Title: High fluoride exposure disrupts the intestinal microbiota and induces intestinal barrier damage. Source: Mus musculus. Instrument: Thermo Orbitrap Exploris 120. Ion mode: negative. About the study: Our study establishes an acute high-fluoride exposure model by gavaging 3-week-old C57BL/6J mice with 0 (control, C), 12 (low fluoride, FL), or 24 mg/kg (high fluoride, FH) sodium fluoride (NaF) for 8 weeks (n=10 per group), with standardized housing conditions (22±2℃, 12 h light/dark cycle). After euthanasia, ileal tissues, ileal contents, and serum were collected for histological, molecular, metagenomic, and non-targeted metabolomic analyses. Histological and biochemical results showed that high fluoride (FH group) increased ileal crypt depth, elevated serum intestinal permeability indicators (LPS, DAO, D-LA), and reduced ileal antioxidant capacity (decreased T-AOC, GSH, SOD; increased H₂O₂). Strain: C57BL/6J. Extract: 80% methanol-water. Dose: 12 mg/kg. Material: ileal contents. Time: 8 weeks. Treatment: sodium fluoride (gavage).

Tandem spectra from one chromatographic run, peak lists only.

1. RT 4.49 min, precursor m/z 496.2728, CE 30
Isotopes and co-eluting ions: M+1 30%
496.272;100|496.463;1|496.082;1|496.120;1|496.421;1

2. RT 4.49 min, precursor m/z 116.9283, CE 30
116.928;100|73.029;2|99.926;1

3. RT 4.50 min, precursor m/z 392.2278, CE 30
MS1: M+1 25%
61.988;100|80.965;86|210.121;37|310.210;31|209.118;27|311.222;13|292.199;12|171.102;8|172.105;6|328.221;6|182.127;6|181.123;5|155.108;4|166.131;4|309.206;4|228.131;4|165.129;4|156.111;4|152.116;4|151.113;3|192.111;3|82.961;3|78.959;3|248.209;3|81.965;2|282.214;2|227.127;2|185.118;2

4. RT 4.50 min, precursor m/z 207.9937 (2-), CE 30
168.015;100|79.957;98|207.994;59|336.030;47|168.517;15|200.986;13|256.074;9|121.029;9|199.007;8|337.033;7|215.002;4|80.965;4|127.870;3|335.024;3

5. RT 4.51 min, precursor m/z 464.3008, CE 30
464.300;100|74.025;4|96.960;1|420.314;1

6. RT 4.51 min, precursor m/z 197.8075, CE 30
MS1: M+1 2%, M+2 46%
197.807;100|162.839;64|160.842;25

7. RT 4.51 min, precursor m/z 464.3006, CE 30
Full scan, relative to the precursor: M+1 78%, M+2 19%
96.960;100|152.995;24|74.024;20|78.959;20|171.006;19|375.193;18|421.258;12|80.965;9|405.279;6|79.957;5|128.034;5|140.012;5|107.087;4|93.931;4|166.186;4

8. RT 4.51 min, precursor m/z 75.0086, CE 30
75.009;100|72.993;2|47.014;1

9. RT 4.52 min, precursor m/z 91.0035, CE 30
44.998;100

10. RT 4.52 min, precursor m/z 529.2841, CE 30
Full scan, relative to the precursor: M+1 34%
529.285;100|297.118;10|200.858;1|296.109;1|96.960;1

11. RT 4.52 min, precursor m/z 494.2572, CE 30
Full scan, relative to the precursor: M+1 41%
494.256;100|54.918;4|113.024;1|80.965;1|127.870;1

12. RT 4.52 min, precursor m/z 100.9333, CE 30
100.933;100|73.029;2|59.014;1

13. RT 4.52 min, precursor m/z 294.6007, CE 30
96.960;100

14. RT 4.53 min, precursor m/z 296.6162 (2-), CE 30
298.117;100|298.617;24|96.960;9|498.275;9|496.272;4|98.956;3|497.276;2|134.894;2

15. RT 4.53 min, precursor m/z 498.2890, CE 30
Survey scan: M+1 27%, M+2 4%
498.285;100|497.276;2|498.093;1|498.478;1

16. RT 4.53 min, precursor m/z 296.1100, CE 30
96.960;100|296.111;36|134.894;2|63.083;2

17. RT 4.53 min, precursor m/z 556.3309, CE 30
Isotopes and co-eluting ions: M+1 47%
556.325;100|496.274;2|297.116;1|498.291;1|96.960;1|124.008;1|510.208;1|520.224;1|511.201;1

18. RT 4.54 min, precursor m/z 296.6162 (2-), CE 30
298.117;100|298.616;26|498.273;9|96.960;9|496.271;4|98.956;4|497.275;3|134.894;2

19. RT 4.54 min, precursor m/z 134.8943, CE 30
134.894;100|134.868;2|134.922;1|134.915;1

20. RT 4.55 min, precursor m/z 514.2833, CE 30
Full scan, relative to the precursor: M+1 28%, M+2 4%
514.282;100|514.484;1|514.443;1|514.080;1

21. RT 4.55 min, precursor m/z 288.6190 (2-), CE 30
288.619;100|96.960;4|480.277;2|479.262;1|481.282;1|478.264;1|80.965;1

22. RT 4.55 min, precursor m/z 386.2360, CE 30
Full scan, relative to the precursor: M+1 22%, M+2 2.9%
386.236;100|386.133;1|386.367;1

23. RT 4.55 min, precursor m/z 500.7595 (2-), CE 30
296.616;100|297.118;27|464.301;11|465.314;3|295.609;3|170.045;3|297.615;3|128.035;3|116.928;3

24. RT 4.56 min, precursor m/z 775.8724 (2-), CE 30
296.616;100|514.283;35|957.505;24|297.118;20|958.506;10|515.286;7|295.609;6|297.616;3|296.110;3

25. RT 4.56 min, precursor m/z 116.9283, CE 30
116.928;100|99.926;1|73.029;1

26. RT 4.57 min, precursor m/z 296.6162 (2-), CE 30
298.117;100|296.616;93|96.960;37|497.276;29|496.273;12|498.276;8

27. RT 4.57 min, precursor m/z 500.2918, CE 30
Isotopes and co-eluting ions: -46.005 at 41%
500.289;100|499.291;16|500.483;1|500.092;1

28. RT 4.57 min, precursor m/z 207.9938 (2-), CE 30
79.957;100|168.015;95|207.994;61|336.030;46|168.517;16|200.986;13|121.029;10|256.073;9|199.007;8|337.033;8|215.001;5|80.965;5|335.022;3

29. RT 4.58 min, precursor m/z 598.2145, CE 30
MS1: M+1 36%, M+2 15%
598.212;100|496.272;11|116.928;11|580.202;7|164.895;6|552.204;3|100.934;2|562.188;2|516.228;1|498.226;1|480.278;1|517.285;1

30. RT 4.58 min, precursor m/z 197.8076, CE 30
197.808;100|162.839;64|160.842;23

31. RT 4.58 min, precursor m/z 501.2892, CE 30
296.616;100|55.700;55|55.703;42|297.118;30

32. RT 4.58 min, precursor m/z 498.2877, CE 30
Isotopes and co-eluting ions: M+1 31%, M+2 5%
498.287;100|498.479;1|498.095;1|498.441;1

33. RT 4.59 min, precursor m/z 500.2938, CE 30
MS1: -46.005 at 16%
500.289;100|499.291;24|500.483;1|500.094;1

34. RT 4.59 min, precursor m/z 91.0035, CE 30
44.998;100

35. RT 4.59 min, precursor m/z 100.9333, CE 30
100.933;100|73.029;1

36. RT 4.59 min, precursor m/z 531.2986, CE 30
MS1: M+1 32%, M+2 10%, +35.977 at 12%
531.297;100|59.034;4|113.024;1|297.118;1

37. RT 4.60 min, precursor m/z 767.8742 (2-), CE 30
296.616;100|514.283;28|297.118;22|941.509;20|942.512;9|515.286;6|295.608;5|297.616;3|296.110;3

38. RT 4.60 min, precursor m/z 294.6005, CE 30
96.960;100

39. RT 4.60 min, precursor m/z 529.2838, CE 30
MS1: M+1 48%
529.283;100|353.234;2|113.025;2|96.960;1|297.119;1|80.965;1|85.029;1|116.928;1

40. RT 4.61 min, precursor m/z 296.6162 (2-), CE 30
298.117;100|296.616;76|96.960;34|497.276;27|496.274;12|498.275;8|227.310;5|98.956;4
